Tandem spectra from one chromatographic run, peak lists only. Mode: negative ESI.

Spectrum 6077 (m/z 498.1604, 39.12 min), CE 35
306.221,100 / 321.252,66 / 480.306,50 / 437.227,50 / 479.271,41 / 175.012,39 / 322.276,27 / 438.319,12 / 160.960,11 / 461.353,10 / 380.327,7 / 451.392,6 / 379.380,6 / 417.386,6 / 365.364,5 / 418.139,4 / 462.371,3 / 157.016,3 / 288.176,3 / 452.190,3 / 361.235,3 / 335.258,3

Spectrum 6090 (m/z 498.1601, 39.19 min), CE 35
306.174,100 / 479.375,60 / 321.297,46 / 480.292,32 / 438.302,30 / 322.318,29 / 437.317,27 / 174.935,22 / 461.566,15 / 451.229,12 / 160.992,10 / 157.014,10 / 335.162,9 / 379.077,9 / 417.380,8 / 391.295,8 / 288.162,7 / 254.109,6 / 435.325,5 / 462.369,5 / 392.209,4 / 159.033,4 / 177.067,3 / 172.988,3 / 190.999,3 / 214.875,3

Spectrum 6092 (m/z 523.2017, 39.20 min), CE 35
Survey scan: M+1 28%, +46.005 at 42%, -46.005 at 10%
505.426,100 / 486.234,54 / 463.396,54 / 481.297,41 / 403.486,37 / 347.382,34 / 504.371,33 / 329.328,29 / 199.120,28 / 343.255,27 / 361.366,23 / 315.292,22 / 333.910,21 / 373.257,20 / 333.235,16 / 391.477,15 / 435.400,13 / 240.942,13 / 301.151,12 / 247.119,11 / 259.214,11 / 485.444,10 / 297.159,10 / 314.022,9 / 319.249,8 / 479.223,7 / 273.020,6 / 277.103,6

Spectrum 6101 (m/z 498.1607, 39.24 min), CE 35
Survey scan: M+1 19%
306.123,100 / 479.305,67 / 437.238,50 / 480.285,36 / 322.244,29 / 321.207,28 / 175.005,25 / 438.344,23 / 451.256,16 / 452.441,13 / 156.955,12 / 418.342,10 / 461.348,10 / 362.361,6 / 379.177,6 / 391.207,4 / 288.158,4 / 272.123,4 / 462.337,4 / 417.414,4 / 435.210,4 / 160.928,4 / 215.143,4 / 173.086,3 / 380.315,3 / 159.946,3

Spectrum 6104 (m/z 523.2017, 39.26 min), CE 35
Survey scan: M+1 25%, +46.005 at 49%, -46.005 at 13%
505.309,100 / 479.352,69 / 403.422,60 / 504.468,55 / 199.202,46 / 361.319,44 / 463.374,38 / 343.372,37 / 357.362,35 / 347.249,28 / 481.425,28 / 314.339,25 / 405.440,24 / 477.262,22 / 437.365,17 / 305.058,15 / 297.139,15 / 445.359,14 / 418.995,14 / 229.081,14 / 155.004,13 / 376.859,12 / 327.774,12 / 354.246,12 / 224.828,11 / 373.152,10 / 486.494,9 / 407.430,7

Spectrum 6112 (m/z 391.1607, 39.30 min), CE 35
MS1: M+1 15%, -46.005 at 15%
345.165,100 / 333.240,5 / 373.234,4 / 343.220,4

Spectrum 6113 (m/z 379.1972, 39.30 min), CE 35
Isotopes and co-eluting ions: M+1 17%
361.225,100 / 217.195,100 / 333.295,21 / 199.220,8 / 343.223,8 / 319.247,7 / 259.167,6 / 289.092,4 / 241.296,3 / 335.248,3

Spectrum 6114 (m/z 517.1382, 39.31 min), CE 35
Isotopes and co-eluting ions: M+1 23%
189.021,100 / 249.108,95 / 211.161,90 / 473.345,44 / 499.278,27 / 193.029,21 / 283.118,17 / 355.158,16 / 171.134,15 / 265.099,14 / 167.150,13 / 498.217,12 / 266.930,12 / 269.257,12 / 205.260,10 / 233.205,10 / 341.282,10 / 160.189,9 / 182.995,9 / 496.801,9 / 223.241,8 / 329.086,7 / 437.344,7 / 337.194,7 / 471.449,6 / 169.170,5 / 431.240,5 / 372.974,5

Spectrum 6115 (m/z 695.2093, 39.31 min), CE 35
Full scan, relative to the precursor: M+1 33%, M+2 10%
339.229,100 / 327.152,86 / 309.225,33 / 324.127,26 / 312.124,7 / 651.398,6 / 297.208,5 / 486.282,5 / 337.132,5 / 294.227,4 / 677.261,4 / 281.145,4 / 357.103,3 / 279.120,3 / 485.418,3

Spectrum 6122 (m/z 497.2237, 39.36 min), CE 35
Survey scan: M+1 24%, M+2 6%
451.330,100 / 437.317,66 / 479.269,62 / 321.209,59 / 175.023,24 / 461.361,10 / 417.424,7 / 255.253,7 / 453.392,6 / 435.159,6 / 379.414,6 / 161.018,5 / 436.217,4 / 158.966,3 / 419.385,3 / 391.314,3

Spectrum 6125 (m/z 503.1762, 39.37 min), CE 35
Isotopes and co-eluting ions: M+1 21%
355.188,100 / 485.300,83 / 457.280,73 / 337.141,58 / 327.187,35 / 443.312,34 / 459.280,27 / 399.383,18 / 193.115,18 / 174.998,17 / 299.264,17 / 157.030,12 / 417.204,12 / 195.048,12 / 161.054,8 / 467.360,7 / 460.386,6 / 455.773,6 / 322.974,4 / 441.404,4 / 466.207,3 / 423.320,3 / 341.208,3 / 221.143,3 / 464.538,3 / 397.212,3

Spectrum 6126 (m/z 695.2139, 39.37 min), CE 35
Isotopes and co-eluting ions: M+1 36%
339.291,100 / 327.159,86 / 309.228,35 / 324.166,25 / 651.202,13 / 312.171,7 / 297.278,7 / 337.207,5 / 357.207,4 / 486.250,4 / 294.222,3

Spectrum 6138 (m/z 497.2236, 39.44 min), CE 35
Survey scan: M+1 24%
451.307,100 / 321.191,88 / 437.249,74 / 479.345,69 / 461.191,29 / 174.935,22 / 417.295,13 / 156.960,12 / 379.434,12 / 161.022,11 / 453.417,6 / 173.137,5 / 407.170,5 / 201.245,5 / 449.778,4 / 212.983,3

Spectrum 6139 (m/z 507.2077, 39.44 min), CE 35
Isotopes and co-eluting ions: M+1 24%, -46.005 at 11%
461.269,100

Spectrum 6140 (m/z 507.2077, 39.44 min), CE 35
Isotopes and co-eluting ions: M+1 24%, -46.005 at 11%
463.295,100 / 462.437,25 / 490.358,3

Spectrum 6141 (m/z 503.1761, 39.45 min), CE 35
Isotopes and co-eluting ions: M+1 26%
457.346,100 / 485.286,99 / 443.273,54 / 459.231,52 / 355.219,52 / 327.243,51 / 337.236,31 / 456.487,30 / 299.200,29 / 175.002,26 / 399.104,16 / 458.321,15 / 417.382,15 / 161.029,14 / 157.070,14 / 192.983,13 / 467.504,12 / 173.131,11 / 179.038,8 / 484.132,7 / 371.138,7 / 415.253,7 / 271.996,7 / 445.213,7 / 263.137,6 / 472.141,6 / 385.104,5 / 195.094,5

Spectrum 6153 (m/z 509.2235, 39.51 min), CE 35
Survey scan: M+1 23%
463.250,100

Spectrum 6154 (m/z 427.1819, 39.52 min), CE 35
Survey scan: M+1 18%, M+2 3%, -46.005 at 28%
381.239,100

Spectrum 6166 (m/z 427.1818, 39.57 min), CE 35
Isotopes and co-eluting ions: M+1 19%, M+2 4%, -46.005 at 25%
381.237,100

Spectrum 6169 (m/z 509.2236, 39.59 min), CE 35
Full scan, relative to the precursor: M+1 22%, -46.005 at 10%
463.305,100 / 464.304,96 / 491.400,8 / 333.248,6

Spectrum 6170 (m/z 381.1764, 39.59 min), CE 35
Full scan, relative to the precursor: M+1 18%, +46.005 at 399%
249.101,100 / 176.947,33 / 161.006,10 / 233.045,3

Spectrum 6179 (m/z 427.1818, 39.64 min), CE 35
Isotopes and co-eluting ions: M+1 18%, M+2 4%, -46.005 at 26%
381.246,100

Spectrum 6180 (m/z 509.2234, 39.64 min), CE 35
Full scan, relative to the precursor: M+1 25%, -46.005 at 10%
464.295,100 / 463.337,49 / 491.450,5 / 333.234,4

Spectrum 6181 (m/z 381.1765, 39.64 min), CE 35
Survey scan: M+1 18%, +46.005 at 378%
249.114,100 / 176.969,25 / 161.040,9

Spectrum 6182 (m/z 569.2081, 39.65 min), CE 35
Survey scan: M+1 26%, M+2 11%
525.368,100 / 551.341,23 / 393.303,17 / 509.230,4 / 407.333,4

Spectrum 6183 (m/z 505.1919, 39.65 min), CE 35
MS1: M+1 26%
459.210,100 / 486.219,39 / 487.294,26 / 400.176,16 / 401.278,8 / 445.158,7 / 418.344,3

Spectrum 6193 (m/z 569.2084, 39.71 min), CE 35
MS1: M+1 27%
525.237,100 / 393.341,18 / 551.351,18 / 407.151,4

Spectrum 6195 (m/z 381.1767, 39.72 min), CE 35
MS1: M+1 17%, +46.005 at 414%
249.211,100 / 177.000,29 / 161.056,8 / 218.120,5 / 233.143,3 / 217.159,3

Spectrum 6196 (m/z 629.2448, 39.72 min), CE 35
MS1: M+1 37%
291.203,100 / 443.241,98 / 273.259,67 / 484.291,56 / 337.210,36 / 483.332,22 / 526.358,22 / 611.243,21 / 485.256,16 / 193.015,15 / 566.667,14 / 221.167,8 / 355.174,8 / 555.094,7 / 525.416,7 / 277.059,7 / 445.282,6 / 527.354,6 / 235.223,6 / 496.425,6 / 217.072,5 / 585.327,5 / 453.260,5 / 457.185,4 / 319.051,4 / 333.250,4 / 448.462,4 / 258.769,4

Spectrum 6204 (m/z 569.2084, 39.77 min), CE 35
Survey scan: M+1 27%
525.323,100 / 393.291,15 / 551.420,10

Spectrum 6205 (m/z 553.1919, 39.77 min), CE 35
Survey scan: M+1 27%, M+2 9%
375.040,100 / 391.272,18 / 535.237,16 / 327.207,10 / 389.749,6 / 240.933,4 / 492.376,4 / 493.579,3 / 506.652,3 / 467.288,3

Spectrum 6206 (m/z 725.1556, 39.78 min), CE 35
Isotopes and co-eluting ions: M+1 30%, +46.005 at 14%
681.205,100 / 707.369,76 / 519.345,56 / 706.638,39 / 477.215,36 / 591.414,30 / 563.220,26 / 705.737,24 / 604.202,23 / 623.341,21 / 693.545,21 / 463.198,18 / 549.288,17 / 538.193,15 / 512.417,13 / 664.656,13 / 625.775,12 / 682.328,10 / 708.418,10 / 695.690,9 / 556.284,9 / 644.977,8 / 559.874,8 / 502.656,8 / 329.284,8 / 653.378,8 / 564.303,7 / 397.381,7

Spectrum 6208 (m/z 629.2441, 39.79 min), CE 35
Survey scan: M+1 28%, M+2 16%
291.255,100 / 484.299,70 / 443.268,66 / 273.114,52 / 483.338,39 / 337.118,29 / 526.250,28 / 611.374,19 / 485.259,15 / 566.303,11 / 525.260,10 / 585.385,9 / 277.192,9 / 355.124,8 / 555.343,8 / 235.100,8 / 527.354,8 / 584.569,7 / 193.111,5 / 497.068,5 / 309.208,5 / 448.310,5 / 433.290,5 / 466.329,5 / 389.311,5 / 301.158,4 / 449.518,4 / 183.161,4

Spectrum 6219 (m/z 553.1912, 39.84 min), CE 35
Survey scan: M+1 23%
391.397,100 / 433.207,75 / 375.025,64 / 373.255,58 / 535.374,41 / 377.270,36 / 390.443,29 / 465.365,26 / 533.666,22 / 523.323,22 / 337.412,18 / 509.280,17 / 413.485,17 / 387.316,17 / 221.231,16 / 424.375,13 / 493.309,13 / 378.286,10 / 289.023,10 / 419.183,9 / 536.494,8 / 491.036,8 / 348.268,7 / 467.247,7 / 341.932,6 / 327.230,6 / 198.885,5 / 437.351,5

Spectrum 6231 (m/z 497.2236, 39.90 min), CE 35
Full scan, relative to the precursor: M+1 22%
321.249,100 / 479.269,94 / 306.054,79 / 437.345,60 / 174.981,40 / 417.354,26 / 480.271,24 / 335.251,21 / 156.957,19 / 322.193,16 / 379.375,15 / 160.979,15 / 457.325,11 / 461.243,10 / 438.266,9 / 288.026,7 / 391.315,7 / 451.324,6 / 254.031,6 / 272.074,5 / 362.404,5 / 434.856,4 / 452.873,4 / 418.439,3

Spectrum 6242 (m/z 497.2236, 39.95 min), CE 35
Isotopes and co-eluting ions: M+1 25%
321.345,100 / 479.245,81 / 437.273,79 / 451.259,61 / 157.014,17 / 461.404,17 / 174.992,16 / 379.291,15 / 335.311,11 / 391.299,9 / 161.076,7 / 180.104,7 / 435.349,4 / 361.285,4 / 365.262,4 / 377.367,4 / 453.023,3

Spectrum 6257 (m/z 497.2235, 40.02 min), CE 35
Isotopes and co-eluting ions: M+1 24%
479.347,100 / 321.268,86 / 437.361,85 / 451.257,49 / 175.011,25 / 157.037,23 / 461.146,20 / 379.434,17 / 335.344,14 / 417.302,14 / 453.294,8 / 158.940,7 / 161.192,6 / 436.761,6 / 435.534,6 / 398.304,6 / 391.335,5 / 355.097,3 / 478.041,3

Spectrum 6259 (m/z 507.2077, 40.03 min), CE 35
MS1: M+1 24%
461.291,100 / 345.213,4 / 447.330,3

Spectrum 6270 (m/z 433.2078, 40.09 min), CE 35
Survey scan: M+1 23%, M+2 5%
387.263,100

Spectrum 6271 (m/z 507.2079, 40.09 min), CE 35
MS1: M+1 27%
461.274,100 / 345.188,9 / 488.809,5 / 489.524,3

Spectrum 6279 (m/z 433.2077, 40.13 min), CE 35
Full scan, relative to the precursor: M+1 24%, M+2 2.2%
387.265,100

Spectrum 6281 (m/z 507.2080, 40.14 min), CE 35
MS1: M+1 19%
461.266,100 / 489.381,6 / 345.168,4

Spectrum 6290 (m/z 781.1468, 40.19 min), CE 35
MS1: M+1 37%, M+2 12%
693.207,100 / 489.255,20 / 531.166,13 / 736.899,12

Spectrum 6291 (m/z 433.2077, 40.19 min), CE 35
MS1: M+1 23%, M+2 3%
387.238,100

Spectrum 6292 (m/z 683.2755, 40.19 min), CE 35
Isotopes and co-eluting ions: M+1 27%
507.509,100 / 563.309,97 / 665.235,36 / 623.549,24 / 577.246,22 / 506.899,21 / 647.166,19 / 505.773,19 / 664.377,18 / 358.970,15 / 509.205,13 / 622.549,11 / 502.838,11 / 521.289,10 / 269.182,10 / 621.403,10 / 485.263,10 / 637.358,8 / 323.341,7 / 567.438,7 / 524.540,6 / 294.882,6 / 493.549,5 / 431.470,5 / 443.523,5 / 489.532,4 / 341.071,4 / 333.315,4

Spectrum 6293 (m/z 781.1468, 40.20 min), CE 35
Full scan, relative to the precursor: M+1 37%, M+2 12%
694.331,100 / 693.472,20 / 490.286,12 / 738.080,12 / 532.305,9 / 489.320,7 / 531.255,6 / 737.396,4

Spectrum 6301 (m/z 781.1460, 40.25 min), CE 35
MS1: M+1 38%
693.229,100 / 489.273,18 / 736.912,11 / 531.293,11

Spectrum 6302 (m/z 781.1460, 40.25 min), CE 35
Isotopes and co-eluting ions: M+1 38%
694.311,100 / 693.271,23 / 490.274,13 / 737.977,12 / 532.148,12 / 531.286,9 / 489.157,8 / 736.944,5

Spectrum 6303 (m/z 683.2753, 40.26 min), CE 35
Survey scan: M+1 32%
563.283,100 / 507.601,41 / 664.546,26 / 506.899,20 / 665.471,13 / 545.446,10 / 653.481,9 / 551.151,8 / 359.299,8 / 489.294,8 / 621.474,7 / 623.428,6 / 521.214,5 / 503.247,5 / 371.252,5 / 485.113,5 / 406.149,5 / 591.216,5 / 564.780,4 / 539.058,4 / 622.623,4 / 471.293,4 / 525.505,4 / 488.380,4 / 639.367,3 / 356.970,3 / 505.414,3

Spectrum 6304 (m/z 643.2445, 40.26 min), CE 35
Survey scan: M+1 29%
305.168,100 / 555.546,54 / 599.427,49 / 625.626,41 / 570.932,36 / 468.288,32 / 624.690,32 / 549.393,30 / 341.226,29 / 607.452,24 / 601.138,22 / 359.299,22 / 598.157,21 / 362.897,21 / 541.364,20 / 461.322,20 / 447.400,19 / 449.383,18 / 538.574,17 / 462.144,16 / 535.193,14 / 387.069,12 / 465.221,12 / 595.401,11 / 445.359,8 / 523.395,6

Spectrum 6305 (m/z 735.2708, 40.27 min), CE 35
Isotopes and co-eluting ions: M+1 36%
691.320,100 / 717.213,18 / 648.144,17 / 412.969,16 / 369.113,14 / 645.327,13 / 699.172,11 / 649.014,9 / 646.970,9 / 715.380,8 / 629.268,8 / 703.926,8 / 690.613,7 / 673.536,7 / 559.417,5 / 687.211,5 / 439.496,5 / 656.606,4 / 555.494,4 / 675.262,4 / 409.405,3

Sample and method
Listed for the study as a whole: Petroselinum crispum, blank sample
Mass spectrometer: LTQ-FT (Thermo Fisher Scientific)
This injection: tissue: shoot; treatment: cultivation shelf grown; cultivar: Paramount; organism: Petroselinum crispum
Title: LC-MS analysis of parsley
